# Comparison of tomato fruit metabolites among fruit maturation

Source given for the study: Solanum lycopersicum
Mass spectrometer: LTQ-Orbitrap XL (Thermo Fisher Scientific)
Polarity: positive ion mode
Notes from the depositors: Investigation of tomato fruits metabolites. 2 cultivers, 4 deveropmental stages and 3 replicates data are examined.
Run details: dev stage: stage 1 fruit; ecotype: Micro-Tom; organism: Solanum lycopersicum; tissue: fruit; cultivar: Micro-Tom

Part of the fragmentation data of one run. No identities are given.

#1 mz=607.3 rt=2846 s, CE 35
Tall (above 40% of base peak):
606.9

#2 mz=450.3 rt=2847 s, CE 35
Tall (above 40% of base peak):
432.7
Medium (10-40%):
432.0

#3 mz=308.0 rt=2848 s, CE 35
Tall (above 40% of base peak):
272.7 290.8
Medium (10-40%):
279.7 288.1 289.9
Short (below 10%):
249.8 287.0

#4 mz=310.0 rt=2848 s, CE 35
Tall (above 40% of base peak):
291.9
Medium (10-40%):
238.8 263.8 273.9 288.9 292.9

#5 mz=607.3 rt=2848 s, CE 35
Tall (above 40% of base peak):
606.9

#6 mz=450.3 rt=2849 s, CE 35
Tall (above 40% of base peak):
432.6

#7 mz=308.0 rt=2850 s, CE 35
Tall (above 40% of base peak):
290.0 291.0
Medium (10-40%):
239.9 243.9 280.8 281.8 283.8
Short (below 10%):
161.9 263.7 280.0

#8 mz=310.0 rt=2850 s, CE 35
Tall (above 40% of base peak):
291.8 300.4
Medium (10-40%):
221.9 251.8 278.1
Short (below 10%):
274.8

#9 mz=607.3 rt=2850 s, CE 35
Tall (above 40% of base peak):
606.9

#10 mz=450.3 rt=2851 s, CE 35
Tall (above 40% of base peak):
432.6

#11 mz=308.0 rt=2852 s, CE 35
Tall (above 40% of base peak):
289.7 290.8
Medium (10-40%):
171.8 261.8 272.3 280.7 287.9
Short (below 10%):
262.8

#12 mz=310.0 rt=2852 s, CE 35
Tall (above 40% of base peak):
291.7 292.8
Medium (10-40%):
249.8 272.8
Short (below 10%):
170.8

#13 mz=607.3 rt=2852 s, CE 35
Tall (above 40% of base peak):
606.9

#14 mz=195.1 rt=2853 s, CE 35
Tall (above 40% of base peak):
194.6

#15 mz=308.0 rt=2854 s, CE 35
Tall (above 40% of base peak):
250.1 279.8 290.8
Medium (10-40%):
203.9

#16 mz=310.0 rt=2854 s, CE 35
Tall (above 40% of base peak):
166.9 250.2 263.2 279.9 281.8 291.9 292.8
Medium (10-40%):
194.8

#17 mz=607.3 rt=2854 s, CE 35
Tall (above 40% of base peak):
606.9

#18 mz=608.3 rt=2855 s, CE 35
Tall (above 40% of base peak):
608.2
Short (below 10%):
396.9 576.9

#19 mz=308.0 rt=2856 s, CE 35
Tall (above 40% of base peak):
307.6
Short (below 10%):
177.9 272.7 280.7 289.8 290.8

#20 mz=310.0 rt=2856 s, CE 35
Tall (above 40% of base peak):
281.7 292.1
Medium (10-40%):
263.7 274.3 288.1 289.2 291.3 293.1 300.9

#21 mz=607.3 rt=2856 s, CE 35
Tall (above 40% of base peak):
606.9

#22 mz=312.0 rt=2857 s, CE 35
Tall (above 40% of base peak):
141.8 251.8 253.9 266.7 270.9 304.0
Medium (10-40%):
265.7

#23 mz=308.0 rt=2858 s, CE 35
Tall (above 40% of base peak):
261.8 272.8 290.9

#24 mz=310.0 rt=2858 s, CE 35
Tall (above 40% of base peak):
263.9 267.9 289.1 291.8
Medium (10-40%):
154.0 268.8 281.7 286.8

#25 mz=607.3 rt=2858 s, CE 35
Tall (above 40% of base peak):
606.9

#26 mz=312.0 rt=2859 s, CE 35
Tall (above 40% of base peak):
293.8 294.7
Medium (10-40%):
211.8 270.8
Short (below 10%):
291.3 293.0

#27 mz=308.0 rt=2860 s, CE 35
Tall (above 40% of base peak):
290.0
Medium (10-40%):
265.7 266.7 279.7 290.9 297.9
Short (below 10%):
115.8 249.0

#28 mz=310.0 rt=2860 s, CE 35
Tall (above 40% of base peak):
291.8
Medium (10-40%):
214.2 250.1 251.7 268.3 273.8 292.8 294.8
Short (below 10%):
212.8 289.2

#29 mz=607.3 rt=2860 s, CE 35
Tall (above 40% of base peak):
607.0

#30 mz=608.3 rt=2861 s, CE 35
Tall (above 40% of base peak):
608.2
Short (below 10%):
396.9 576.9

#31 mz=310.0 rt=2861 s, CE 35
Tall (above 40% of base peak):
251.8 265.0 283.9
Medium (10-40%):
266.1 281.9 291.9 292.8

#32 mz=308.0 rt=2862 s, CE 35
Tall (above 40% of base peak):
307.6
Short (below 10%):
272.7 279.8 280.7 289.8 290.7 298.7

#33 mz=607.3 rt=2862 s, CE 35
Tall (above 40% of base peak):
606.9

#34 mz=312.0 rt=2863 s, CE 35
Tall (above 40% of base peak):
311.6
Short (below 10%):
233.8 266.8 283.7 291.7 293.8 294.8 303.8

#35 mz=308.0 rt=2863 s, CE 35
Tall (above 40% of base peak):
290.1
Medium (10-40%):
215.1 279.8 287.0 290.8 299.2
Short (below 10%):
195.8 266.8 271.9

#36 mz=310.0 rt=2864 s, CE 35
Tall (above 40% of base peak):
309.6
Short (below 10%):
172.1 267.8 281.8 291.9 301.3 307.9

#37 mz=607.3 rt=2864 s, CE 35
Tall (above 40% of base peak):
606.9

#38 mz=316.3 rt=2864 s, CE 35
Tall (above 40% of base peak):
298.7

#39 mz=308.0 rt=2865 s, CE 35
Tall (above 40% of base peak):
272.7 289.9
Medium (10-40%):
246.0 266.9
Short (below 10%):
249.7

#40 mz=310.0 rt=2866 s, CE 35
Tall (above 40% of base peak):
261.8 272.3
Medium (10-40%):
258.2 263.9 268.7 289.9

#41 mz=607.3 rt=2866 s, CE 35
Tall (above 40% of base peak):
606.9

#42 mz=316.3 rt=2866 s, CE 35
Tall (above 40% of base peak):
298.8

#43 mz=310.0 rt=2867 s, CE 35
Tall (above 40% of base peak):
309.6
Short (below 10%):
194.8 238.7 263.8 267.3 274.8 281.9 291.8 293.0 306.9

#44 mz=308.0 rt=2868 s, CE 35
Tall (above 40% of base peak):
290.0
Medium (10-40%):
234.8 279.7 298.9

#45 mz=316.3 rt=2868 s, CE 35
Tall (above 40% of base peak):
315.9

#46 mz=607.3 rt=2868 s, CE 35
Tall (above 40% of base peak):
606.9

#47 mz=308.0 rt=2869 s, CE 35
Tall (above 40% of base peak):
265.7 272.8 289.8 290.9
Medium (10-40%):
233.8 245.8 266.9 271.9

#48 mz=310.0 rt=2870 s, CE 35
Tall (above 40% of base peak):
225.9 268.3 290.9 291.9 292.9 299.9
Medium (10-40%):
230.9 273.8

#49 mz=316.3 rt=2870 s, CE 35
Tall (above 40% of base peak):
315.8

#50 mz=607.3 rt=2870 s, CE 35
Tall (above 40% of base peak):
606.9

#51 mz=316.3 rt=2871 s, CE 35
Tall (above 40% of base peak):
315.8

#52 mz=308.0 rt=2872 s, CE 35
Tall (above 40% of base peak):
289.8
Medium (10-40%):
178.9 265.8 273.0 290.7
Short (below 10%):
248.0 271.3 279.7

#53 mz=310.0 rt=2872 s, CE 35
Tall (above 40% of base peak):
263.9
Medium (10-40%):
139.9 241.8 268.8 281.9 292.2
Short (below 10%):
251.8 255.7 307.7

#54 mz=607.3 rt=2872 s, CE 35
Tall (above 40% of base peak):
606.9

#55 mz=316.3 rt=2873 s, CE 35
Tall (above 40% of base peak):
315.8

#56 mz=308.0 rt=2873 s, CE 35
Tall (above 40% of base peak):
266.7 290.8
Medium (10-40%):
96.9
Short (below 10%):
190.0

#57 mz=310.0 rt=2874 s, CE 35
Tall (above 40% of base peak):
291.8
Medium (10-40%):
261.9 268.8 273.9 281.8
Short (below 10%):
197.8 212.0 250.8 283.7 290.8

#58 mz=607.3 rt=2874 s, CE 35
Tall (above 40% of base peak):
606.9

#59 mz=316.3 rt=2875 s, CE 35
Tall (above 40% of base peak):
315.8

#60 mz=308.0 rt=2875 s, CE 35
Tall (above 40% of base peak):
234.8 289.8 290.8
Medium (10-40%):
229.2 266.7 271.0

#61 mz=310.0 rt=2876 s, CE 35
Tall (above 40% of base peak):
283.0 291.8
Medium (10-40%):
263.7 273.2 283.7 293.0 307.1
Short (below 10%):
249.9 252.0

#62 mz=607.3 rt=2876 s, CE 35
Tall (above 40% of base peak):
606.9

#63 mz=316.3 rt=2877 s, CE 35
Tall (above 40% of base peak):
298.9

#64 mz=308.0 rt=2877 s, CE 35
Tall (above 40% of base peak):
280.9 290.7
Medium (10-40%):
261.9 287.8

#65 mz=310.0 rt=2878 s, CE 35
Tall (above 40% of base peak):
292.0 300.9
Medium (10-40%):
251.8 282.1 289.3
Short (below 10%):
225.8 245.8 249.9

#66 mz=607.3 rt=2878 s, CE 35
Tall (above 40% of base peak):
606.9

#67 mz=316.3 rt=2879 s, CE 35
Tall (above 40% of base peak):
315.9

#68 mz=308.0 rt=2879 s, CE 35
Tall (above 40% of base peak):
290.9
Medium (10-40%):
271.7
Short (below 10%):
171.8

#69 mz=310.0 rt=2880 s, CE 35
Tall (above 40% of base peak):
263.8 281.8 291.9
Medium (10-40%):
250.0 273.9 282.7 289.9 291.2 298.3 301.0

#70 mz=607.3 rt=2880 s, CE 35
Tall (above 40% of base peak):
607.0

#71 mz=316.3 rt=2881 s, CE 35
Tall (above 40% of base peak):
298.8

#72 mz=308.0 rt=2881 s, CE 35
Tall (above 40% of base peak):
272.7 289.9 290.7
Medium (10-40%):
124.9 230.8 282.9
Short (below 10%):
280.8

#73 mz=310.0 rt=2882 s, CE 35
Tall (above 40% of base peak):
268.8 291.8 292.8
Medium (10-40%):
245.8 251.7 264.7 282.8 288.7 297.9
Short (below 10%):
263.9

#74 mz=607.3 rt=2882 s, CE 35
Tall (above 40% of base peak):
606.9

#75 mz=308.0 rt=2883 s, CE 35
Tall (above 40% of base peak):
239.8 249.0 266.7 288.8
Medium (10-40%):
280.7 281.7 287.8

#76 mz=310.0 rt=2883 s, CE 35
Tall (above 40% of base peak):
268.7 292.8
Medium (10-40%):
251.1 251.9 263.8 281.7

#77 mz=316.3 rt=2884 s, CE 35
Tall (above 40% of base peak):
298.7

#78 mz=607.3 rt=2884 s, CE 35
Tall (above 40% of base peak):
606.9

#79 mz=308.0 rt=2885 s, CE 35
Tall (above 40% of base peak):
265.7
Medium (10-40%):
230.9
Short (below 10%):
140.9

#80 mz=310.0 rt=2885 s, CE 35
Tall (above 40% of base peak):
309.6
Short (below 10%):
234.9 250.8 280.1

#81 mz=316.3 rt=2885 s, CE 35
Tall (above 40% of base peak):
315.9

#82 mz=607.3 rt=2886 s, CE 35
Tall (above 40% of base peak):
606.9

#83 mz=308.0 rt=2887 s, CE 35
Tall (above 40% of base peak):
289.8
Medium (10-40%):
211.9 263.7 272.8 279.9 280.7
Short (below 10%):
266.9

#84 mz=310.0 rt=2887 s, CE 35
Tall (above 40% of base peak):
309.6
Short (below 10%):
192.9 234.7 249.8 268.8 281.8 291.9 292.8 297.9 307.1

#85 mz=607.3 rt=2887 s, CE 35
Tall (above 40% of base peak):
606.9

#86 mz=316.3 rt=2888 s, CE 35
Tall (above 40% of base peak):
298.7

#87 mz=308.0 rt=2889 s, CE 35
Tall (above 40% of base peak):
289.8 290.9
Medium (10-40%):
160.9 174.0 237.9 298.8
Short (below 10%):
263.0

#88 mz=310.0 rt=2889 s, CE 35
Tall (above 40% of base peak):
309.6
Short (below 10%):
250.0 252.0 265.7 291.1 291.8 292.7 300.4

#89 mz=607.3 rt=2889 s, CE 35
Tall (above 40% of base peak):
606.9

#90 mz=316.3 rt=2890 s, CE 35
Tall (above 40% of base peak):
298.7

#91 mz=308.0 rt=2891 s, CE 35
Tall (above 40% of base peak):
289.9 298.7
Medium (10-40%):
234.8 262.7 272.2
Short (below 10%):
288.8

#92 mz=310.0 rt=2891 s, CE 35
Tall (above 40% of base peak):
291.9
Medium (10-40%):
178.8 251.9 267.7 292.8
Short (below 10%):
185.0 273.8

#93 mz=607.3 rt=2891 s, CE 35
Tall (above 40% of base peak):
607.0

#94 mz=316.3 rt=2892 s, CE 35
Tall (above 40% of base peak):
298.7

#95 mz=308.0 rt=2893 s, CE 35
Tall (above 40% of base peak):
188.0 266.8

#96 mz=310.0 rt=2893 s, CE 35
Tall (above 40% of base peak):
267.7 291.9
Medium (10-40%):
251.8 264.8 282.9
Short (below 10%):
169.8 225.9

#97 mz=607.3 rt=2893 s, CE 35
Tall (above 40% of base peak):
606.9

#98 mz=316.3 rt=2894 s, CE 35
Tall (above 40% of base peak):
298.1 298.7

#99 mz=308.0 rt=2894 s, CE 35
Tall (above 40% of base peak):
289.7 290.7
Medium (10-40%):
266.8
Short (below 10%):
165.9 233.8

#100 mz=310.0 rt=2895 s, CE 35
Tall (above 40% of base peak):
281.7 291.8 293.1
Medium (10-40%):
166.9 252.0 263.9 282.8
Short (below 10%):
268.8
